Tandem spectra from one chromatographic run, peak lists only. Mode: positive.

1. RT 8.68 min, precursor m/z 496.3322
104.1051, 321 | 124.9975, 112 | 184.0709, 999 | 185.0725, 81 | 258.1040, 36 | 313.2658, 74 | 478.3182, 55 | 496.3294, 199

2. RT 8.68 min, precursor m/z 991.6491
104.1045, 107 | 184.0690, 273 | 478.3165, 55 | 496.3286, 999 | 497.3313, 251 | 498.3334, 52 | 991.6503, 105

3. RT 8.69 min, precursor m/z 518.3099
104.1046, 340 | 105.1074, 31 | 146.9781, 213 | 184.0686, 165 | 313.2662, 193 | 314.2684, 30 | 459.2372, 999 | 460.2394, 197 | 461.2443, 42 | 518.3083, 137

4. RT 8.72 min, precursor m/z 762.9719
104.1058, 954 | 184.0706, 500 | 313.2679, 280 | 459.2409, 856 | 478.3244, 277 | 496.3336, 382 | 515.3036, 463 | 515.8118, 416 | 518.3149, 999 | 519.3162, 292

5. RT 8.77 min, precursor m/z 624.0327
393.9706, 32 | 475.9932, 30 | 477.9875, 46 | 540.0052, 112 | 558.0159, 40 | 622.0289, 999

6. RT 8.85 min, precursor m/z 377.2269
123.0279, 97 | 125.0023, 139 | 136.9353, 136 | 139.0345, 87 | 184.0730, 999 | 185.0738, 85 | 210.1551, 150 | 213.1152, 101 | 245.9509, 94 | 333.3639, 86

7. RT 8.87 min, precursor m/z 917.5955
120.0819, 359 | 136.0764, 334 | 159.0909, 319 | 201.1224, 326 | 244.1025, 303 | 339.2870, 999 | 340.2942, 504 | 438.2967, 789 | 462.2937, 575 | 480.3080, 834

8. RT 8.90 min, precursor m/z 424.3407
133.1007, 153 | 135.1155, 170 | 144.1010, 289 | 163.1483, 150 | 168.1804, 136 | 173.0668, 108 | 184.0725, 248 | 264.2366, 132 | 358.2478, 105 | 424.3398, 999

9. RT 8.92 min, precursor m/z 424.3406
95.0874, 114 | 109.0996, 159 | 123.1139, 128 | 130.9997, 153 | 133.1017, 113 | 144.0990, 207 | 145.1113, 127 | 162.1189, 114 | 184.0722, 241 | 424.3415, 999

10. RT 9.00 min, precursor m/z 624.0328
393.9684, 31 | 477.9880, 49 | 540.0056, 117 | 558.0147, 44 | 622.0288, 999

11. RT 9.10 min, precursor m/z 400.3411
115.9633, 170 | 117.9577, 256 | 126.9636, 113 | 144.1028, 275 | 184.0730, 165 | 212.9113, 90 | 228.2144, 104 | 239.2318, 141 | 341.2639, 248 | 400.3390, 999

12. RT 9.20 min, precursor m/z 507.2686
104.1057, 248 | 124.9985, 346 | 184.0742, 999 | 195.0006, 623 | 313.2729, 473 | 337.2743, 274 | 339.2817, 255 | 341.3006, 390 | 342.3060, 303 | 507.2681, 318

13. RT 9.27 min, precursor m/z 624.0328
475.9924, 31 | 477.9884, 43 | 540.0051, 119 | 558.0142, 40 | 622.0288, 999

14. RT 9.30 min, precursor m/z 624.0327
475.9911, 37 | 477.9874, 50 | 540.0046, 130 | 558.0148, 35 | 622.0290, 999

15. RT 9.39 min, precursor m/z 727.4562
110.0735, 120 | 159.0910, 66 | 184.0723, 89 | 271.9820, 93 | 341.3048, 92 | 400.3988, 75 | 407.3054, 74 | 510.7606, 67 | 520.2188, 65 | 727.4570, 999

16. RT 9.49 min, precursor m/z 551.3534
104.1029, 64 | 115.0886, 45 | 184.0719, 574 | 184.0983, 66 | 231.0217, 65 | 284.0107, 49 | 314.0256, 44 | 461.2594, 101 | 499.2583, 42 | 551.3520, 999

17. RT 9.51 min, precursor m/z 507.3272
135.1155, 46 | 184.0695, 39 | 337.2718, 47 | 338.2700, 45 | 339.2900, 168 | 367.3218, 96 | 368.3238, 70 | 421.2133, 47 | 462.2622, 55 | 507.3264, 999

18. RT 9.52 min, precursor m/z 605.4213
184.0694, 63 | 240.0955, 73 | 267.2503, 60 | 291.2348, 54 | 325.1728, 80 | 325.2696, 55 | 331.2188, 60 | 342.3077, 53 | 494.1637, 55 | 605.4215, 999

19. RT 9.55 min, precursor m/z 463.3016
111.0411, 73 | 155.0084, 86 | 168.9986, 48 | 294.3149, 999 | 295.3154, 149 | 312.3246, 359 | 313.3203, 52 | 436.1905, 46 | 448.3174, 83 | 463.3014, 908

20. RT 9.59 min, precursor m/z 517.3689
136.9317, 40 | 178.9607, 23 | 184.0709, 27 | 187.0271, 24 | 199.0419, 25 | 305.9589, 29 | 314.8893, 24 | 342.8264, 24 | 463.2926, 28 | 517.3693, 999

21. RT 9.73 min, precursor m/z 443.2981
112.9991, 155 | 161.1384, 136 | 163.1507, 126 | 242.2151, 123 | 307.8314, 106 | 313.2715, 224 | 313.2990, 119 | 314.2723, 225 | 385.2904, 119 | 443.2964, 999

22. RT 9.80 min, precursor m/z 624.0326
393.9706, 34 | 475.9926, 31 | 477.9881, 57 | 540.0045, 145 | 558.0147, 43 | 622.0289, 999

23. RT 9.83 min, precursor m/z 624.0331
393.9705, 32 | 475.9919, 41 | 477.9877, 53 | 540.0048, 112 | 558.0154, 40 | 622.0287, 999

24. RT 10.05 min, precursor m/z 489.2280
134.9862, 128 | 144.0741, 135 | 150.9451, 113 | 169.0400, 139 | 178.9968, 146 | 192.9146, 115 | 247.0557, 115 | 339.2592, 117 | 420.7779, 198 | 487.3596, 999

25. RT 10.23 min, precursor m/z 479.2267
144.9916, 58 | 150.9980, 53 | 160.9894, 50 | 175.0046, 50 | 233.0745, 62 | 337.0795, 58 | 341.3066, 60 | 355.9037, 55 | 477.3193, 68 | 479.2261, 999

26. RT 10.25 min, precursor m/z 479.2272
82.9050, 83 | 113.0020, 99 | 134.9768, 72 | 158.9956, 74 | 162.9901, 83 | 189.0002, 72 | 313.8775, 79 | 341.3057, 100 | 377.7425, 77 | 479.2257, 999

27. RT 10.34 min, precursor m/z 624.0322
393.9696, 32 | 477.9884, 41 | 540.0044, 133 | 558.0149, 43 | 622.0293, 999

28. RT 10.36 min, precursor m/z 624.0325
455.9877, 30 | 475.9931, 38 | 477.9878, 56 | 540.0053, 125 | 558.0152, 43 | 622.0290, 999

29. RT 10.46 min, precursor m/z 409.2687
112.9998, 808 | 125.0023, 116 | 169.0261, 999 | 170.0284, 139 | 184.9882, 104 | 194.8240, 87 | 285.1404, 87 | 296.1193, 89 | 322.0935, 87 | 380.8044, 97

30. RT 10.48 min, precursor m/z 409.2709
112.9997, 617 | 125.0068, 100 | 139.0133, 123 | 142.9927, 88 | 151.0126, 95 | 169.0244, 999 | 170.0292, 134 | 193.0308, 101 | 202.0254, 92 | 347.8349, 99

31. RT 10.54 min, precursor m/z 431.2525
112.9992, 464 | 137.0935, 218 | 165.0919, 218 | 169.0254, 999 | 177.0909, 312 | 191.0142, 169 | 203.0241, 169 | 243.1470, 163 | 256.9156, 178 | 319.1325, 167

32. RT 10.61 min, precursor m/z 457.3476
134.9792, 148 | 184.9424, 95 | 191.0060, 95 | 213.1075, 90 | 232.0834, 95 | 296.9685, 103 | 317.1436, 96 | 330.9584, 95 | 434.4694, 98 | 457.3486, 999

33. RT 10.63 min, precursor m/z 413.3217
111.1207, 91 | 113.0004, 151 | 149.1328, 99 | 172.9517, 113 | 188.0096, 103 | 193.0718, 99 | 291.9067, 113 | 312.2840, 125 | 312.2896, 141 | 413.3214, 999

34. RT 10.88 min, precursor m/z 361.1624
140.9832, 587 | 154.9971, 910 | 157.0131, 690 | 164.9947, 787 | 166.9982, 999 | 169.0118, 992 | 174.9889, 587 | 182.9912, 699 | 185.0072, 917 | 223.0240, 644

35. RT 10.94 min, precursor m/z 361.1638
130.9990, 797 | 151.0036, 790 | 154.9988, 679 | 164.9936, 905 | 166.9987, 890 | 177.0200, 751 | 184.9877, 781 | 185.0084, 803 | 189.0029, 847 | 223.0222, 999

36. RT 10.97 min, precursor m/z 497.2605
151.0127, 131 | 156.9648, 350 | 184.0727, 195 | 212.9935, 173 | 341.2927, 136 | 361.3015, 125 | 465.2315, 579 | 466.2351, 181 | 467.2346, 155 | 497.2624, 999

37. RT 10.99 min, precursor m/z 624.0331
393.9699, 38 | 475.9925, 34 | 477.9886, 48 | 540.0048, 123 | 558.0150, 43 | 622.0291, 999

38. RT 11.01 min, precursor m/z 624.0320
393.9680, 31 | 475.9920, 33 | 477.9884, 47 | 540.0049, 134 | 558.0137, 45 | 622.0289, 999

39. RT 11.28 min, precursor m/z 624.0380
393.9737, 33 | 475.9971, 33 | 477.9922, 56 | 540.0094, 137 | 558.0203, 45 | 622.0350, 999

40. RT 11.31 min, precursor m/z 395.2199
158.9940, 676 | 170.9948, 849 | 173.0100, 608 | 174.9897, 999 | 176.9831, 480 | 181.0509, 431 | 184.9840, 488 | 189.0060, 539 | 313.1645, 426 | 349.1846, 375

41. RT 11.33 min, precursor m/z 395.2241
130.9996, 567 | 158.9966, 502 | 167.0375, 542 | 170.9965, 508 | 173.0121, 919 | 174.9910, 757 | 184.9866, 499 | 185.0135, 999 | 313.1679, 618 | 331.1795, 476

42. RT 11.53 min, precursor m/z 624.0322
475.9930, 34 | 477.9894, 58 | 540.0042, 123 | 558.0159, 47 | 622.0291, 999

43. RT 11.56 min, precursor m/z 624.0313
477.9884, 48 | 540.0048, 122 | 558.0151, 37 | 622.0288, 999

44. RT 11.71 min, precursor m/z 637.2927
147.1132, 201 | 337.0170, 366 | 338.0242, 107 | 393.0777, 635 | 525.1694, 317 | 526.1708, 187 | 581.2296, 999 | 582.2337, 254 | 583.2333, 121 | 637.2909, 430

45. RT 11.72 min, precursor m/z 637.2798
147.1104, 158 | 337.0119, 396 | 393.0701, 393 | 394.0717, 110 | 469.0981, 164 | 525.1611, 380 | 526.1636, 128 | 581.2200, 999 | 582.2227, 414 | 637.2821, 342

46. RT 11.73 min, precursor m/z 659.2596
138.0630, 60 | 164.0217, 61 | 295.3156, 63 | 322.2461, 61 | 342.2876, 61 | 392.9808, 60 | 465.9621, 73 | 499.6662, 61 | 565.1859, 59 | 659.2601, 999

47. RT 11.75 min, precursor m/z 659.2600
224.0546, 67 | 331.8622, 67 | 336.1569, 107 | 342.1447, 66 | 365.1529, 68 | 487.2683, 68 | 586.6565, 71 | 623.2957, 66 | 639.2920, 84 | 659.2598, 999

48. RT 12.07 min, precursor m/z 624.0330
475.9934, 31 | 477.9879, 50 | 540.0045, 115 | 558.0148, 42 | 622.0287, 999

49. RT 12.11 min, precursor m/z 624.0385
393.9740, 31 | 475.9973, 31 | 477.9937, 51 | 540.0103, 111 | 558.0212, 41 | 622.0350, 999

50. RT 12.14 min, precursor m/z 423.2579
131.0027, 552 | 158.9975, 999 | 167.0388, 572 | 170.9965, 808 | 173.0131, 749 | 174.9923, 597 | 177.0063, 473 | 185.0131, 631 | 189.0086, 633 | 341.2058, 460

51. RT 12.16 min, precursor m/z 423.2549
156.9803, 565 | 158.9967, 999 | 170.9960, 950 | 173.0132, 713 | 174.9925, 577 | 177.0075, 531 | 181.0551, 602 | 184.9882, 796 | 189.0101, 996 | 199.0005, 558

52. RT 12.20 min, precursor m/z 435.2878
111.0837, 69 | 112.9997, 608 | 125.0987, 67 | 166.0102, 65 | 169.0275, 999 | 174.9892, 70 | 203.0253, 123 | 277.2858, 71 | 297.1483, 72 | 309.1573, 69

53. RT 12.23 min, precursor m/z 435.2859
112.9991, 999 | 153.0586, 99 | 168.9937, 100 | 169.0256, 840 | 173.0933, 94 | 174.9919, 144 | 191.0009, 131 | 196.9836, 95 | 313.1743, 96 | 433.3233, 104

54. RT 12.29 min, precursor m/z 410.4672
110.0205, 96 | 133.0636, 104 | 145.9616, 105 | 173.0107, 102 | 185.0053, 99 | 200.9886, 107 | 210.0702, 108 | 213.0218, 104 | 350.1907, 105 | 410.4661, 999

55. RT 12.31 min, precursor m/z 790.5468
121.0950, 97 | 247.2370, 122 | 341.2995, 99 | 364.9336, 103 | 511.2126, 132 | 512.8093, 100 | 604.5267, 103 | 605.5388, 999 | 606.5425, 864 | 607.5527, 215

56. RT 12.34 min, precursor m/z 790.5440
109.1009, 136 | 123.1154, 136 | 184.0680, 134 | 242.9498, 117 | 265.2458, 203 | 341.2927, 133 | 352.2782, 129 | 605.5393, 999 | 606.5378, 766 | 607.5370, 145

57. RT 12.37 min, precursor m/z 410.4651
97.0987, 113 | 98.9624, 104 | 123.1149, 141 | 169.0228, 128 | 178.9722, 102 | 184.9839, 145 | 327.7879, 108 | 373.9817, 104 | 377.3412, 110 | 410.4688, 999

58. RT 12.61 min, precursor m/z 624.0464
393.9782, 42 | 455.9958, 30 | 476.0029, 32 | 477.9980, 56 | 540.0165, 149 | 558.0270, 57 | 622.0417, 999

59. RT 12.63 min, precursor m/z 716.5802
252.2724, 279 | 264.2735, 999 | 265.2768, 317 | 282.2861, 146 | 283.2855, 112 | 506.5032, 149 | 518.5024, 332 | 519.5059, 181 | 520.5162, 98 | 536.5091, 217

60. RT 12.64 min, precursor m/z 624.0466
393.9766, 33 | 476.0010, 38 | 477.9992, 56 | 540.0170, 124 | 558.0282, 40 | 622.0424, 999

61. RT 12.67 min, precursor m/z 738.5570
259.0077, 47 | 259.9138, 46 | 467.2876, 42 | 510.3956, 41 | 536.3185, 42 | 539.1764, 44 | 579.9940, 44 | 642.7369, 42 | 650.1003, 50 | 738.5585, 999

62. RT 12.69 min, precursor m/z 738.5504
167.0360, 54 | 168.0678, 58 | 273.0747, 54 | 332.0458, 46 | 394.7844, 46 | 405.0359, 52 | 484.1776, 50 | 514.6923, 51 | 566.0226, 50 | 738.5505, 999

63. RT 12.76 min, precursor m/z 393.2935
146.9984, 73 | 149.0216, 999 | 150.0250, 151 | 159.0296, 90 | 173.0096, 96 | 184.8842, 86 | 189.0052, 129 | 195.0614, 85 | 198.9590, 66 | 393.2930, 109

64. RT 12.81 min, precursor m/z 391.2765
115.9609, 124 | 116.9842, 83 | 149.0213, 999 | 150.0234, 130 | 184.9833, 84 | 199.1206, 112 | 246.0849, 81 | 326.1837, 87 | 326.7799, 92 | 389.2440, 112

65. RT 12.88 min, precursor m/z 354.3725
102.0924, 80 | 112.1226, 100 | 125.0003, 84 | 154.9951, 70 | 184.0711, 205 | 230.1391, 83 | 257.0433, 89 | 284.2936, 243 | 285.2985, 145 | 354.3695, 999

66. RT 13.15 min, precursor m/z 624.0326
393.9695, 38 | 455.9852, 30 | 477.9877, 54 | 540.0052, 125 | 558.0151, 50 | 622.0283, 999

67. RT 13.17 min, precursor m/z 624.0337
393.9706, 40 | 455.9854, 39 | 475.9912, 41 | 477.9878, 59 | 540.0054, 115 | 558.0153, 50 | 622.0286, 999 | 624.0295, 32

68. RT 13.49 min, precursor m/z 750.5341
109.1030, 258 | 359.2573, 465 | 360.2602, 276 | 361.2729, 999 | 362.2744, 557 | 385.2664, 283 | 387.2839, 365 | 390.2718, 390 | 609.5227, 219 | 611.5269, 308

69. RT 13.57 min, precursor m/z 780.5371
146.9783, 195 | 184.0706, 999 | 185.0754, 70 | 575.4941, 64 | 597.4727, 173 | 598.4805, 59 | 599.4880, 40 | 721.4655, 137 | 722.4699, 70 | 780.5352, 180

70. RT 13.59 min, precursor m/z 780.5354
146.9789, 210 | 184.0702, 999 | 185.0692, 33 | 575.4907, 92 | 597.4720, 158 | 598.4768, 74 | 599.4749, 32 | 721.4659, 150 | 722.4681, 76 | 780.5385, 166

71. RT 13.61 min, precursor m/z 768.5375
146.9800, 202 | 184.0689, 999 | 185.0712, 183 | 203.1728, 150 | 269.2179, 152 | 341.2978, 288 | 627.5207, 656 | 628.5221, 490 | 629.5259, 137 | 758.5700, 121

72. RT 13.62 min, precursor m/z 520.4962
250.2459, 200 | 252.2622, 130 | 257.2580, 82 | 264.2229, 63 | 264.2617, 999 | 265.2682, 210 | 268.2511, 59 | 282.2706, 145 | 283.2752, 63 | 307.0977, 65

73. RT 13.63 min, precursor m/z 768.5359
164.0020, 135 | 184.0682, 999 | 185.0775, 167 | 310.2975, 139 | 330.2733, 163 | 341.2958, 540 | 603.5169, 135 | 627.5185, 773 | 628.5217, 464 | 629.5235, 139

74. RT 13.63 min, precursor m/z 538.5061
252.2624, 121 | 253.2657, 32 | 264.2626, 999 | 265.2651, 200 | 282.2715, 159 | 520.4951, 33

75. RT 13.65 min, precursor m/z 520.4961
250.2454, 50 | 252.2617, 78 | 253.2634, 80 | 264.2619, 999 | 265.2654, 327 | 266.2649, 44 | 282.2716, 189 | 283.2735, 41 | 481.2673, 32

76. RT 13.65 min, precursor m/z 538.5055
252.2616, 153 | 264.2620, 999 | 265.2648, 213 | 282.2710, 157

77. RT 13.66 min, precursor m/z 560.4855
184.8829, 72 | 197.1824, 70 | 371.7852, 80 | 390.7161, 62 | 392.1988, 61 | 444.3301, 63 | 503.3057, 64 | 556.8138, 64 | 558.3439, 62 | 560.4861, 999

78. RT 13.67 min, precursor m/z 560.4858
199.8879, 106 | 205.9329, 95 | 221.1037, 86 | 244.7900, 85 | 294.9644, 110 | 333.2691, 85 | 373.1853, 98 | 518.3914, 106 | 558.4427, 110 | 560.4858, 999

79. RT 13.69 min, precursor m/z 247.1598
103.9521, 110 | 107.0577, 129 | 124.0831, 999 | 125.0867, 237 | 148.0850, 402 | 149.0840, 260 | 165.1116, 110 | 178.1014, 110 | 204.0744, 138 | 231.0919, 135

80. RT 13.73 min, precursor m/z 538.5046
252.2615, 118 | 264.2619, 999 | 265.2646, 189 | 282.2711, 152 | 283.2748, 37

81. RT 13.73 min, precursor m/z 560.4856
124.0832, 54 | 175.1503, 53 | 275.0245, 48 | 279.0841, 60 | 337.2465, 51 | 388.3104, 43 | 393.2141, 44 | 456.9879, 47 | 542.4828, 49 | 560.4838, 999

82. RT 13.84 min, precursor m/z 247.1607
107.0582, 103 | 124.0841, 999 | 125.0878, 97 | 143.0694, 95 | 148.0830, 418 | 163.1052, 103 | 165.1091, 164 | 189.0333, 104 | 216.1331, 98 | 218.1248, 98

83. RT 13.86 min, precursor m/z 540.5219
252.2628, 128 | 256.2592, 64 | 264.2625, 999 | 265.2655, 284 | 266.2752, 90 | 282.2732, 197 | 283.2765, 44 | 284.2891, 85 | 522.5129, 90 | 523.5164, 40

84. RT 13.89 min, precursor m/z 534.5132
252.2639, 104 | 264.2634, 999 | 282.2729, 203 | 431.2281, 32

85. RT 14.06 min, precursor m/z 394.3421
96.9600, 107 | 129.0497, 114 | 134.1020, 109 | 156.9734, 110 | 160.0868, 109 | 228.9823, 118 | 306.8684, 112 | 337.2308, 114 | 341.1442, 152 | 394.3433, 999

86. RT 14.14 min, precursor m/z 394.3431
134.0949, 160 | 151.0093, 107 | 158.9663, 169 | 179.0393, 109 | 206.1201, 109 | 209.0113, 119 | 318.1796, 117 | 323.2652, 182 | 390.3767, 133 | 394.3433, 999

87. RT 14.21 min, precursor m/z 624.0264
393.9671, 35 | 455.9859, 33 | 475.9885, 39 | 477.9862, 55 | 540.0002, 129 | 558.0120, 38 | 622.0242, 999

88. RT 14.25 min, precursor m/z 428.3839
108.0878, 81 | 123.0733, 73 | 158.9697, 77 | 239.0589, 80 | 245.2233, 77 | 298.1733, 80 | 341.2065, 76 | 343.2731, 94 | 426.3958, 73 | 428.3837, 999

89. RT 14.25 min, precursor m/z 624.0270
393.9666, 46 | 455.9836, 34 | 475.9880, 36 | 477.9838, 67 | 540.0000, 170 | 558.0096, 67 | 622.0240, 999 | 624.0276, 46

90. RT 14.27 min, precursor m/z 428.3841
165.9210, 101 | 166.0541, 95 | 184.8924, 101 | 248.1048, 97 | 315.0880, 116 | 327.8715, 95 | 338.3376, 133 | 347.3473, 106 | 426.3629, 119 | 428.3848, 999

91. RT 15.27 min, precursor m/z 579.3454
118.9714, 99 | 315.1400, 112 | 327.2288, 197 | 341.1998, 105 | 343.2149, 145 | 370.2411, 100 | 373.2311, 263 | 453.2144, 116 | 577.4238, 169 | 579.3429, 999

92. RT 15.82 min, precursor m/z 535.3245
162.0512, 160 | 216.9198, 91 | 301.1759, 89 | 315.2278, 94 | 422.0670, 108 | 499.1692, 92 | 532.3767, 109 | 533.3333, 87 | 533.3804, 210 | 535.3226, 999

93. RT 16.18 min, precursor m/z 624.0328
331.9547, 49 | 351.9582, 38 | 413.9784, 41 | 455.9885, 36 | 475.9961, 32 | 477.9913, 98 | 540.0063, 163 | 558.0144, 66 | 622.0301, 999 | 624.0330, 33

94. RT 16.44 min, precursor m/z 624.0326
393.9687, 34 | 475.9914, 36 | 477.9869, 57 | 540.0045, 114 | 558.0145, 43 | 622.0289, 999

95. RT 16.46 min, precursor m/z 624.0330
393.9697, 36 | 455.9848, 30 | 475.9937, 37 | 477.9887, 48 | 540.0048, 120 | 558.0135, 46 | 622.0289, 999

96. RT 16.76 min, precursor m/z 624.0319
477.9881, 45 | 540.0048, 114 | 558.0151, 40 | 622.0291, 999

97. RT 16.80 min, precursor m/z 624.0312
477.9879, 41 | 540.0038, 112 | 558.0145, 37 | 622.0289, 999

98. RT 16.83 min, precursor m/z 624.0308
393.9686, 31 | 477.9882, 44 | 540.0044, 127 | 558.0144, 36 | 622.0286, 999

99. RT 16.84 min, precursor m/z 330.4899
172.8611, 552 | 190.8712, 999 | 200.8660, 393 | 208.8823, 853 | 218.8656, 287 | 226.8905, 900 | 236.8770, 286 | 246.8608, 314 | 264.8725, 358 | 282.8871, 341

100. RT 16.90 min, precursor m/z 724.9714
103.1190, 148 | 318.7911, 160 | 478.8875, 148 | 568.9639, 150 | 622.0292, 154 | 681.9562, 164 | 701.9588, 999 | 703.9564, 320 | 705.9877, 247 | 711.9647, 263

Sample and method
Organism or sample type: Homo sapiens
Instrument: maXis
Sample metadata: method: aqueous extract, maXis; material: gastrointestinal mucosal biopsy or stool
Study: Human dataset
Tags: Human, Gastrointestinal tract
